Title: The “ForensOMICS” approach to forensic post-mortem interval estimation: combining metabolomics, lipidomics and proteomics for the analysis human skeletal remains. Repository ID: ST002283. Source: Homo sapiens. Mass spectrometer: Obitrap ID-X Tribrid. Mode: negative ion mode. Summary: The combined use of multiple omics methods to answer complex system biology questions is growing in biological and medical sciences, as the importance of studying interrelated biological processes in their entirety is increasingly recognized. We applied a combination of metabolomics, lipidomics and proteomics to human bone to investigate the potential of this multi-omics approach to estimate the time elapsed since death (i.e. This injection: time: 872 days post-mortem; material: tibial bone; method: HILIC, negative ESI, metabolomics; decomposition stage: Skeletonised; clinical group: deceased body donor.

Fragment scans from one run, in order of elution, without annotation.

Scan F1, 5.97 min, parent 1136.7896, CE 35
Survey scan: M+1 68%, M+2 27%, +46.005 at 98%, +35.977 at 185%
<Mz>108.134 113.121 121.101 125.982 128.916 332.279 402.162 448.719 497.308 526.566 569.509 615.349 644.480 691.000 770.445 981.628 1092.765 1136.788</Mz>
<intensity>7 6 6 8 7 10 10 9 12 11 11 16 11 11 11 11 100 38</intensity>

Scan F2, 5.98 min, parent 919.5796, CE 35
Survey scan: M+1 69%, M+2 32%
<Mz>100.933 115.920 130.137 135.854 158.975 166.994 212.219 283.747 439.807 449.276 531.097 653.570</Mz>
<intensity>50 42 10 7 100 9 11 12 12 12 12 13</intensity>

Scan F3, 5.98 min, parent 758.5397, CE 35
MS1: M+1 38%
<Mz>89.024 100.902 108.009 122.100 185.187 191.187 193.888 203.978 244.111 257.890 317.731 402.696 532.473 535.637 550.482 607.513 629.260 712.534</Mz>
<intensity>4 4 3 4 5 5 5 6 6 6 6 9 11 7 11 7 6 100</intensity>

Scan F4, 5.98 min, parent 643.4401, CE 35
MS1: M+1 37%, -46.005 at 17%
<Mz>111.066 119.949 137.097 165.092 181.086 209.158 210.944 254.090 281.816 397.490 431.220 451.377 465.272 479.372 597.370</Mz>
<intensity>12 14 13 17 48 16 13 13 14 12 17 100 18 15 38</intensity>

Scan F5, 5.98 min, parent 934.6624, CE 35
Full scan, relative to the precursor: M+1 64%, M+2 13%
<Mz>96.960 103.851 103.854 178.088 268.894 289.243 289.315 414.893 436.899 449.285 459.981 478.005 621.398 633.399 678.422 934.662</Mz>
<intensity>2 2 2 3 2 2 2 2 2 2 2 2 3 4 23 100</intensity>

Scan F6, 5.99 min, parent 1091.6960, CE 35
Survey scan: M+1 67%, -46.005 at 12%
<Mz>113.023 165.150 220.815 257.968 286.181 385.048 693.715 845.603 913.174 1001.664 1045.688 1077.427</Mz>
<intensity>5 7 7 8 7 8 7 9 8 29 100 11</intensity>

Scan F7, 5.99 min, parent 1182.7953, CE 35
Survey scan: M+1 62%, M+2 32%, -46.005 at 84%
<Mz>114.883 131.005 152.161 218.859 226.879 226.893 296.076 377.890 469.429 497.306 615.348 673.660 719.883 770.437 1092.764 1136.790</Mz>
<intensity>3 4 4 5 4 5 5 6 7 11 12 6 6 10 100 34</intensity>

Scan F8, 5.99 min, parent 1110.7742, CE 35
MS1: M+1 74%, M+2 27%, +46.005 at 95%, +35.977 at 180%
<Mz>145.945 161.903 316.787 395.163 402.991 415.347 615.348 1066.748 1078.507 1110.776</Mz>
<intensity>7 7 9 9 10 9 12 100 14 43</intensity>

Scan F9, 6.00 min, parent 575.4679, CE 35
<Mz>145.131 212.074 288.880 326.701 391.107 575.469</Mz>
<intensity>8 8 9 8 7 100</intensity>

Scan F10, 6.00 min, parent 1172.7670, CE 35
<Mz>149.070 178.923 209.057 237.819 272.979 415.361 421.077 492.500 497.307 546.325 615.348 679.432 770.442 780.064 967.336 1092.765 1136.791 1137.381</Mz>
<intensity>3 3 4 3 3 4 4 4 12 8 7 4 9 4 4 100 33 4</intensity>

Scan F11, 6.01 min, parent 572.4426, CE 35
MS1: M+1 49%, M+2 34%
<Mz>84.045 328.284 363.656 417.056 480.296 485.894 503.594 526.337 526.481 536.467</Mz>
<intensity>31 98 19 21 24 20 19 50 100 82</intensity>

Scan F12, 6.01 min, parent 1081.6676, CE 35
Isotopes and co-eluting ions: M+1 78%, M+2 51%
<Mz>135.034 144.019 166.877 191.153 281.182 494.335 637.179 759.234 1001.663 1009.967 1045.691</Mz>
<intensity>4 5 5 6 6 6 7 6 31 6 100</intensity>

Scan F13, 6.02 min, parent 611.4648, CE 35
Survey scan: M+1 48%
<Mz>77.901 79.036 81.872 110.150 285.139 391.233 402.172 416.865 533.007 533.065 565.379 611.467</Mz>
<intensity>23 21 29 24 24 32 24 25 25 27 33 100</intensity>

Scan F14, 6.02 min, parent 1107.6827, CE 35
<Mz>173.149 186.814 195.111 198.101 200.189 218.012 357.000 1027.682 1039.595 1071.706 1107.679</Mz>
<intensity>9 9 11 10 10 10 14 38 13 100 17</intensity>

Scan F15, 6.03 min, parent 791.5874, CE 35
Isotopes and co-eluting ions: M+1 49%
<Mz>116.071 168.113 186.123 364.356 397.243 433.378 502.436 516.451 520.446 534.462 564.472 745.582</Mz>
<intensity>4 4 4 3 4 3 2 23 3 22 9 100</intensity>

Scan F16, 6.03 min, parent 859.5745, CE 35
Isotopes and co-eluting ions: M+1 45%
<Mz>111.058 112.068 112.985 121.969 123.921 128.102 165.986 195.084 249.742 252.025 262.968 296.720 561.463 798.852</Mz>
<intensity>12 14 100 14 16 12 16 17 27 19 17 19 20 24</intensity>

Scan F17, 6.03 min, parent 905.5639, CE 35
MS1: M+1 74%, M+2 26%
<Mz>100.933 115.920 134.102 158.975 194.900 203.819 271.708 366.778 377.992 501.689 680.615</Mz>
<intensity>76 52 6 100 7 8 8 8 9 10 10</intensity>

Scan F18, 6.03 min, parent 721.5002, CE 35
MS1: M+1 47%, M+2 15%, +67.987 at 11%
<Mz>123.887 152.996 220.092 255.233 258.965 260.300 278.952 290.732 300.673 311.205 345.945 378.078 419.439 425.962 431.012 721.506</Mz>
<intensity>5 7 5 100 5 6 4 5 4 7 5 5 5 5 6 76</intensity>

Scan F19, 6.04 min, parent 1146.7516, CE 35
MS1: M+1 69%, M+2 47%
<Mz>112.944 184.840 229.264 269.745 328.112 333.716 346.416 497.308 536.899 615.348 633.474 770.440 872.469 1048.739 1066.749 1110.773</Mz>
<intensity>3 4 5 5 5 5 6 9 6 8 6 10 6 8 100 38</intensity>

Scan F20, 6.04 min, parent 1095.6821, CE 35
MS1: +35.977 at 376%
<Mz>120.852 138.101 148.065 179.125 213.124 341.275 396.464 450.139 529.740 633.672 725.073 981.776</Mz>
<intensity>50 66 60 72 85 90 90 100 96 93 97 94</intensity>

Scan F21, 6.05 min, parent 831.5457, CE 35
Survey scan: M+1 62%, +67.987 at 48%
<Mz>94.112 94.867 112.985 188.082 242.786 283.907 338.151 340.234 401.063 517.454 528.449 535.466 595.681 633.945 703.538 746.585 785.613</Mz>
<intensity>7 7 54 12 11 12 13 12 14 15 22 17 14 15 32 100 42</intensity>

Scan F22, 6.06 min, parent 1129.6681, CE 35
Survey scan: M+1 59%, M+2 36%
<Mz>166.152 322.362 365.330 436.306 466.210 536.249 725.328 769.346 792.508 1049.664 1093.691</Mz>
<intensity>4 4 5 4 5 14 7 5 4 27 100</intensity>

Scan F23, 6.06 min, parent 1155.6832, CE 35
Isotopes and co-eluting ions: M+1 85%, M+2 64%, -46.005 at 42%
<Mz>128.027 135.895 158.848 165.901 203.082 344.867 445.315 466.207 473.546 507.306 536.250 1075.682 1096.236 1119.707</Mz>
<intensity>7 7 8 7 11 11 9 18 10 10 12 35 14 100</intensity>

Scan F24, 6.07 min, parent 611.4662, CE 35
<Mz>92.015 186.211 233.155 422.269 467.442 504.712 563.414 611.465</Mz>
<intensity>66 79 68 78 100 74 86 98</intensity>

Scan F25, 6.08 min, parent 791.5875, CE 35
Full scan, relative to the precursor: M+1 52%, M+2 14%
<Mz>116.071 168.113 186.123 284.232 364.356 397.243 433.377 516.451 534.461 564.472 745.582</Mz>
<intensity>5 5 4 2 4 5 3 27 26 9 100</intensity>

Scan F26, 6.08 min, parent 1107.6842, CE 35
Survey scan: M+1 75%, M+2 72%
<Mz>123.964 135.976 148.951 191.226 226.088 252.075 255.720 637.328 690.519 898.141 1027.683 1071.705</Mz>
<intensity>7 7 8 10 11 10 10 12 12 11 45 100</intensity>

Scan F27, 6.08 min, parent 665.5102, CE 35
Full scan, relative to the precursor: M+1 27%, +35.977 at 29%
<Mz>131.082 146.960 152.995 205.143 271.226 367.295 393.310 501.309 501.430 545.314 591.474 597.402 639.258 665.510</Mz>
<intensity>3 4 7 2 3 5 11 2 2 2 4 7 2 100</intensity>

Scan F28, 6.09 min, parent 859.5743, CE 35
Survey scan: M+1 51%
<Mz>112.985 149.885 165.001 165.013 178.010 180.040 187.216 188.994 192.244 209.177 211.997 244.854 254.118 449.031 574.737 598.150 795.564 854.949</Mz>
<intensity>100 16 14 14 14 13 17 15 14 18 16 17 16 18 20 21 21 19</intensity>

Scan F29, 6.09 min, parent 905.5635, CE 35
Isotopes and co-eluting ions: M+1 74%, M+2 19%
<Mz>95.086 100.933 107.018 107.081 109.114 115.920 127.169 143.812 155.854 158.975 207.138 221.104 247.163 262.119 284.847 338.361 583.470</Mz>
<intensity>5 72 6 5 7 40 7 10 9 100 12 9 10 11 10 11 11</intensity>

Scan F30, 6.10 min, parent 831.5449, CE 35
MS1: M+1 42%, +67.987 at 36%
<Mz>108.916 112.985 119.024 164.795 170.836 207.887 218.888 284.992 389.121 528.452 535.464 546.462 576.470 600.889 703.538 746.587 785.613 809.698</Mz>
<intensity>6 49 7 10 10 10 10 10 11 48 13 33 19 14 32 29 100 13</intensity>

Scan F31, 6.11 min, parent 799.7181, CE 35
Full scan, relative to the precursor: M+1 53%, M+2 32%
<Mz>100.032 134.905 142.143 199.169 209.178 227.200 238.161 242.263 255.231 346.133 353.341 364.750 389.375 455.990 467.444 540.310 552.021 575.564</Mz>
<intensity>2 2 2 5 3 84 3 3 10 3 4 4 4 4 100 4 4 4</intensity>

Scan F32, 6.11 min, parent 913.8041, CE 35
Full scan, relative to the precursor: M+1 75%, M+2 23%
<Mz>155.143 178.073 211.867 227.200 255.231 270.265 367.764 467.445 521.124 534.376 867.597</Mz>
<intensity>4 7 5 81 6 6 6 100 6 6 6</intensity>

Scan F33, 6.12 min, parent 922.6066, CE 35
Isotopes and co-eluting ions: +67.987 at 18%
<Mz>96.968 99.864 118.159 184.163 185.803 210.041 228.104 276.722 317.193 415.751 502.478 840.478 876.601 888.525</Mz>
<intensity>5 5 6 8 8 10 10 9 9 9 9 10 100 9</intensity>

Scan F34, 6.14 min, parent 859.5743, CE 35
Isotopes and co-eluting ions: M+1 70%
<Mz>111.109 112.985 149.863 173.823 208.157 247.279 419.146</Mz>
<intensity>41 100 47 74 61 64 69</intensity>

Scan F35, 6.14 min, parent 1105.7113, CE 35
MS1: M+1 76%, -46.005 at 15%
<Mz>214.118 224.103 240.734 314.388 353.694 418.208 449.516 475.774 481.241 507.737 533.239 550.265 691.343 796.449 816.579 997.667 1015.681 1059.706</Mz>
<intensity>4 3 3 4 4 9 4 3 4 4 3 14 11 4 4 7 41 100</intensity>

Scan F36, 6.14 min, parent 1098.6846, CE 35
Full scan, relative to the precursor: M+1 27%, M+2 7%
<Mz>129.114 154.827 205.007 272.787 306.030 333.237 388.464 418.206 419.208 428.675 436.805 551.268 898.648 1016.686 1018.687 1060.710 1062.714</Mz>
<intensity>5 6 7 7 8 8 9 10 10 9 9 9 8 49 10 100 37</intensity>

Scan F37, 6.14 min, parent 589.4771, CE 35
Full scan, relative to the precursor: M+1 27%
<Mz>112.985 114.076 132.080 164.042 214.907 416.483 527.521 576.904</Mz>
<intensity>100 42 41 40 40 46 65 43</intensity>

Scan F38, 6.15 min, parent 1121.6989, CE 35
<Mz>145.182 214.119 342.229 418.208 419.837 551.266 557.682 600.867 997.674 1015.679 1042.697 1059.707 1076.683 1086.725</Mz>
<intensity>4 5 5 13 7 6 5 6 9 12 38 41 9 100</intensity>

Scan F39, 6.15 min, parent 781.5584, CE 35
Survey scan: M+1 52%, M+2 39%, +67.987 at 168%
<Mz>92.120 105.922 112.071 168.113 186.124 187.240 207.942 220.155 397.244 433.376 494.956 516.451 534.462 564.472 745.582 781.559</Mz>
<intensity>2 3 4 7 8 4 4 4 10 6 5 36 38 13 100 71</intensity>

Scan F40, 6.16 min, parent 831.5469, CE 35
<Mz>112.985 166.985 168.114 272.106 281.246 324.357 356.162 369.360 375.209 462.133 498.828 509.840 528.451 546.461 576.471 745.084 746.584 785.613</Mz>
<intensity>17 10 13 11 13 13 12 12 16 12 17 12 52 39 20 13 30 100</intensity>

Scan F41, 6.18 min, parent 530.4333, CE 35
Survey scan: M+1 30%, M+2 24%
<Mz>84.008 112.098 275.140 317.969 425.316</Mz>
<intensity>100 28 33 33 37</intensity>

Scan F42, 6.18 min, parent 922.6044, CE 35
<Mz>127.968 198.842 200.013 271.948 876.599</Mz>
<intensity>20 36 27 29 100</intensity>

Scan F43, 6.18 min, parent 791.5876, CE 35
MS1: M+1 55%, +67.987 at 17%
<Mz>116.071 168.113 186.123 397.243 433.379 511.468 516.451 534.461 564.473 619.431 685.330 745.582 776.136</Mz>
<intensity>4 4 3 5 3 2 23 26 7 3 2 100 2</intensity>

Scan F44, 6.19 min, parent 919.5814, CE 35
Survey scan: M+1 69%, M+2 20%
<Mz>98.016 98.939 99.032 100.933 100.936 112.853 115.920 134.819 158.975 167.123 249.996 444.366 446.168 518.960</Mz>
<intensity>14 14 15 100 18 20 56 20 93 20 30 32 25 28</intensity>

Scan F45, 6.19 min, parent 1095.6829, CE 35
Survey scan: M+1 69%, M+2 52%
<Mz>164.071 203.081 214.118 215.081 232.107 418.208 432.221 536.250 550.265 691.342 735.366 893.366 997.671 1015.681 1026.542 1049.661 1059.707 1095.685</Mz>
<intensity>4 2 3 3 2 9 3 4 7 5 3 2 3 38 2 3 100 9</intensity>

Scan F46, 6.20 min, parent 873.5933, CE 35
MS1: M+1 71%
<Mz>96.868 112.985 144.111 183.081 241.215 258.137 265.837 308.158 458.421 569.184</Mz>
<intensity>12 100 16 23 23 24 30 22 22 23</intensity>

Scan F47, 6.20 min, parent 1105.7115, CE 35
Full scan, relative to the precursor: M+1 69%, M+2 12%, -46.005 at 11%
<Mz>106.990 287.763 405.456 593.347 668.802 684.559 691.337 762.719 781.213 1016.684 1060.709</Mz>
<intensity>5 9 8 8 10 9 9 9 9 39 100</intensity>

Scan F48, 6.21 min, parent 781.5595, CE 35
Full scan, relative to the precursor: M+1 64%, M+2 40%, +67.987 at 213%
<Mz>90.042 92.968 128.828 151.012 164.949 186.124 211.164 222.756 516.451 534.461 624.542 629.737 672.737 681.566 745.582 781.559</Mz>
<intensity>4 5 6 8 8 9 8 8 28 25 10 11 12 9 100 74</intensity>

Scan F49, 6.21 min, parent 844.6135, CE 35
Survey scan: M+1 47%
<Mz>100.124 124.905 158.975 161.001 410.469 463.161 517.455 535.464 609.629 760.601</Mz>
<intensity>7 10 19 12 16 16 32 29 16 100</intensity>

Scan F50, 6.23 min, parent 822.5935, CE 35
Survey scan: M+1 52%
<Mz>107.858 124.105 148.168 148.175 450.684 479.191 546.557 709.510 720.140 759.598 822.591</Mz>
<intensity>7 9 10 9 16 12 12 12 12 39 100</intensity>

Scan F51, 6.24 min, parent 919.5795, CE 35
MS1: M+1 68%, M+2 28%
<Mz>99.925 100.933 106.136 115.920 139.909 156.994 158.828 158.975 160.799 175.969 339.084 358.933 741.605</Mz>
<intensity>6 80 2 61 3 2 2 100 2 3 3 3 4</intensity>

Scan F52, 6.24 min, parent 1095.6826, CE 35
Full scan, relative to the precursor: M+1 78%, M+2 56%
<Mz>120.924 203.232 277.983 432.221 656.081 671.731 691.342 721.070 997.673 1015.682 1059.707</Mz>
<intensity>3 7 5 7 5 6 9 7 8 39 100</intensity>

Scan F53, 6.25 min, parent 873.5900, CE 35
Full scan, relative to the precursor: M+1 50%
<Mz>98.873 112.985 122.095 136.129 153.146 154.192 286.277 534.461 641.356 680.490 759.598 873.595</Mz>
<intensity>2 100 3 3 3 4 4 6 4 4 30 7</intensity>

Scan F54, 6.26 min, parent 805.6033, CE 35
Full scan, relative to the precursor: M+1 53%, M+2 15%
<Mz>116.071 168.113 186.123 411.259 412.262 516.451 517.454 534.462 535.465 564.472 565.475 759.598 760.601</Mz>
<intensity>3 5 3 3 2 8 21 9 19 4 10 2 100</intensity>

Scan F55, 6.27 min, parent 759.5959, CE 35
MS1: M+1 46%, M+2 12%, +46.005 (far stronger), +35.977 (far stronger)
<Mz>109.867 110.937 128.037 146.960 168.113 192.223 271.186 321.290 357.884 401.807 458.828 469.502 516.452 534.462 759.598</Mz>
<intensity>10 10 13 13 19 16 15 14 14 16 14 15 55 39 100</intensity>

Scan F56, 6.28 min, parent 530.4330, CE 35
<Mz>76.350 81.619 82.181 84.009 85.871 93.815 120.598 121.813 136.632 145.446 173.401 173.410 228.107</Mz>
<intensity>13 18 14 21 15 16 16 14 17 14 30 100 14</intensity>

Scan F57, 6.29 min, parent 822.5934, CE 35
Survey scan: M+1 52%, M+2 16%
<Mz>97.069 106.921 118.135 127.127 194.823 199.865 223.924 228.836 516.452 725.953 759.596 766.134 822.592</Mz>
<intensity>4 4 5 6 6 6 8 7 12 8 63 7 100</intensity>

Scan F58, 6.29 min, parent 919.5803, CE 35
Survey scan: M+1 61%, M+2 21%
<Mz>99.925 100.933 115.920 116.928 158.975 183.905 198.180 299.983 363.752 376.315 616.344 618.435</Mz>
<intensity>4 91 62 4 100 2 2 3 2 2 3 2</intensity>

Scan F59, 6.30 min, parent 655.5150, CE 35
<Mz>138.925 143.139 157.198 162.856 214.217 221.807 529.639 575.188</Mz>
<intensity>100 92 76 85 69 70 74 80</intensity>

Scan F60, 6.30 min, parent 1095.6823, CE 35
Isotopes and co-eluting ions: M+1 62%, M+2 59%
<Mz>116.063 272.773 393.171 400.149 560.773 643.470 654.297 708.223 771.742 807.349 938.393 1015.674 1059.707</Mz>
<intensity>16 24 24 24 25 26 27 26 27 25 26 37 100</intensity>
